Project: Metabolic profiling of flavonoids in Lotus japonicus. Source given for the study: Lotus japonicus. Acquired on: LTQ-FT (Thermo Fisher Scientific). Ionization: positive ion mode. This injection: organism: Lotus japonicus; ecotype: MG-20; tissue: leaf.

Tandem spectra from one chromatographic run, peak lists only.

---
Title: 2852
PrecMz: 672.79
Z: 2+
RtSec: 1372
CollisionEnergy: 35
masses: [281.09, 411.57, 541.88]
heights: [88, 1000, 883]

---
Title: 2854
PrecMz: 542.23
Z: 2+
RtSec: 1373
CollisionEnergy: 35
masses: [281.19, 411.63]
heights: [60, 1000]

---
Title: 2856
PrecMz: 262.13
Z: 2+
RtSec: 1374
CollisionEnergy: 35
masses: [97.05, 97.99, 100.09, 118.08, 124.12, 126.05, 127.06, 142.17, 144.03, 145.03, 162.10, 214.14, 226.14, 244.17]
heights: [169, 108, 106, 240, 213, 480, 158, 111, 547, 217, 474, 257, 290, 1000]

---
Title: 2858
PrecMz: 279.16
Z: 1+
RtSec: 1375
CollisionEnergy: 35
masses: [144.94, 162.82, 180.04, 234.93, 237.02, 262.04, 263.18]
heights: [174, 413, 783, 135, 54, 1000, 75]

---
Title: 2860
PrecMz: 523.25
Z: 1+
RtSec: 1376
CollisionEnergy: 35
masses: [162.94, 261.52, 262.24, 289.08, 324.87, 375.21, 391.61, 392.29, 393.18, 423.23, 423.87]
heights: [47, 58, 98, 89, 1000, 41, 75, 68, 61, 218, 959]

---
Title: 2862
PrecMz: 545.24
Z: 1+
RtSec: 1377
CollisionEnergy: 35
masses: [284.16, 412.34, 413.26]
heights: [1000, 74, 142]

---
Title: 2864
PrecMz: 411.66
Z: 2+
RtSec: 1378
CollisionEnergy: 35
masses: [231.50, 281.19]
heights: [106, 1000]

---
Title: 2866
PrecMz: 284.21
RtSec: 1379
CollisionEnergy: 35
masses: [185.01, 239.09, 240.12, 257.13]
heights: [67, 1000, 79, 302]

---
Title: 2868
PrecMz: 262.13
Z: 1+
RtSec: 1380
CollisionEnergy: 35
masses: [97.06, 98.01, 118.02, 124.08, 126.04, 127.07, 144.00, 144.97, 162.03, 166.12, 214.05, 226.12, 244.20, 245.19]
heights: [229, 160, 283, 246, 542, 185, 566, 109, 345, 100, 218, 212, 1000, 102]

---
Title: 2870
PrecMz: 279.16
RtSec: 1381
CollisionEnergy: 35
masses: [145.09, 149.15, 162.90, 179.98, 181.11, 204.88, 233.16, 234.76, 237.03, 239.18, 249.11, 261.22, 262.20, 263.14]
heights: [193, 42, 452, 759, 64, 157, 87, 166, 232, 108, 48, 102, 1000, 108]

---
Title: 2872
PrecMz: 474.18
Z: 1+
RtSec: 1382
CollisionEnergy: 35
masses: [327.16, 328.13, 345.08, 456.10]
heights: [1000, 190, 206, 157]

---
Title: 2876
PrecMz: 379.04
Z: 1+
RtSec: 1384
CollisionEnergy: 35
masses: [309.97, 311.00, 311.99]
heights: [1000, 147, 292]

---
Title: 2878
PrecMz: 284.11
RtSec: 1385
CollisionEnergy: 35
masses: [239.14, 240.25, 257.03]
heights: [1000, 48, 76]

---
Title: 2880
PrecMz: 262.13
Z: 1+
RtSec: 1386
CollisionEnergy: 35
masses: [97.06, 98.01, 118.04, 124.03, 126.11, 127.12, 132.17, 144.07, 145.15, 162.01, 214.23, 226.12, 243.19, 244.17]
heights: [188, 221, 228, 179, 477, 165, 215, 416, 194, 574, 219, 178, 174, 1000]

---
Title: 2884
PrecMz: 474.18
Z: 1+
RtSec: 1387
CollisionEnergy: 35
masses: [327.19, 328.17, 345.04, 456.13]
heights: [1000, 169, 233, 155]

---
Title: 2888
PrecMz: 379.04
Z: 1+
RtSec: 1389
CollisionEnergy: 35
masses: [309.90, 310.92, 311.93]
heights: [1000, 132, 280]

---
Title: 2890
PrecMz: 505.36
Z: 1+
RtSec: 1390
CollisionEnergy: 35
masses: [271.19, 406.09, 407.12, 438.10, 457.97, 459.05, 469.15, 486.35, 487.17, 487.93, 489.14, 492.82, 494.75, 495.43]
heights: [1000, 281, 116, 122, 95, 105, 90, 271, 176, 91, 159, 93, 84, 83]

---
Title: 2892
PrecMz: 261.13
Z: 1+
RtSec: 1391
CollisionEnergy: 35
masses: [96.97, 98.02, 99.00, 118.03, 124.17, 126.10, 140.05, 144.03, 162.12, 214.10, 226.18, 242.12, 244.24, 261.12]
heights: [95, 1000, 87, 96, 105, 292, 120, 244, 188, 190, 97, 324, 592, 403]

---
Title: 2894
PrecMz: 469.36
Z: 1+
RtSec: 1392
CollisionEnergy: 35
masses: [235.29, 295.13, 297.13, 323.10, 341.16, 423.03, 424.33, 425.07, 428.97, 451.08, 452.03, 453.07, 460.08, 462.10]
heights: [640, 246, 163, 509, 264, 256, 306, 218, 230, 205, 1000, 386, 291, 177]

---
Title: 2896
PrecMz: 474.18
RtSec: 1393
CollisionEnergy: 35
masses: [327.16, 328.16, 345.07, 456.12, 457.12]
heights: [1000, 182, 225, 152, 44]

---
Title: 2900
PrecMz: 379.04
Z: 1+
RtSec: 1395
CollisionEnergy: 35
masses: [309.94, 310.98, 312.00]
heights: [1000, 124, 283]

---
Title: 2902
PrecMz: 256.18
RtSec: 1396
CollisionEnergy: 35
masses: [239.13]
heights: [1000]

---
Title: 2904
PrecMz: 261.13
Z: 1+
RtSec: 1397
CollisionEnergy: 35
masses: [97.08, 98.11, 99.11, 124.15, 126.03, 142.08, 144.06, 162.09, 184.11, 214.13, 242.20, 243.19, 244.24, 261.20]
heights: [108, 1000, 70, 95, 242, 64, 205, 145, 67, 83, 274, 87, 352, 324]

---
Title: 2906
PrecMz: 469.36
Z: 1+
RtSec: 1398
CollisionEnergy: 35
masses: [235.14, 237.07, 295.24, 322.97, 424.04, 425.16, 426.11, 428.06, 429.14, 446.66, 451.13, 452.06, 452.95, 460.02]
heights: [1000, 207, 270, 350, 354, 352, 208, 367, 340, 311, 439, 907, 408, 214]

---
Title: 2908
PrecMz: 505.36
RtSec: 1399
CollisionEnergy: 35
masses: [271.23, 340.23, 406.12, 407.29, 458.09, 459.10, 460.22, 461.14, 469.27, 485.42, 486.13, 487.05, 488.15, 495.05]
heights: [1000, 161, 456, 158, 81, 189, 150, 67, 87, 65, 128, 226, 80, 325]

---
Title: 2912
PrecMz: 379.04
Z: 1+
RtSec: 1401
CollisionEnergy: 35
masses: [309.91, 310.94, 311.93]
heights: [1000, 137, 303]

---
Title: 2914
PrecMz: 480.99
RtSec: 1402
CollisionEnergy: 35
masses: [438.01, 438.98, 439.95, 440.91, 456.77, 457.59]
heights: [148, 112, 1000, 174, 65, 121]

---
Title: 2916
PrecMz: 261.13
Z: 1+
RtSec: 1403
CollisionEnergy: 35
masses: [97.36, 98.05, 118.15, 126.13, 144.14, 145.04, 162.11, 204.18, 214.11, 225.10, 226.01, 242.12, 244.20, 261.09]
heights: [82, 1000, 95, 216, 231, 78, 213, 73, 74, 84, 131, 303, 338, 346]

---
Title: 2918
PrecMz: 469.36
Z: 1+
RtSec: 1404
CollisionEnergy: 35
masses: [235.29, 296.92, 351.32, 388.76, 423.01, 423.91, 425.07, 428.06, 429.03, 449.44, 450.58, 451.25, 452.17, 459.48]
heights: [1000, 204, 481, 234, 335, 285, 381, 193, 309, 189, 271, 332, 315, 141]

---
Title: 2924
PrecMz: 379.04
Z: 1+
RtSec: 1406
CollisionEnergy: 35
masses: [309.89, 310.92, 311.93]
heights: [1000, 122, 271]
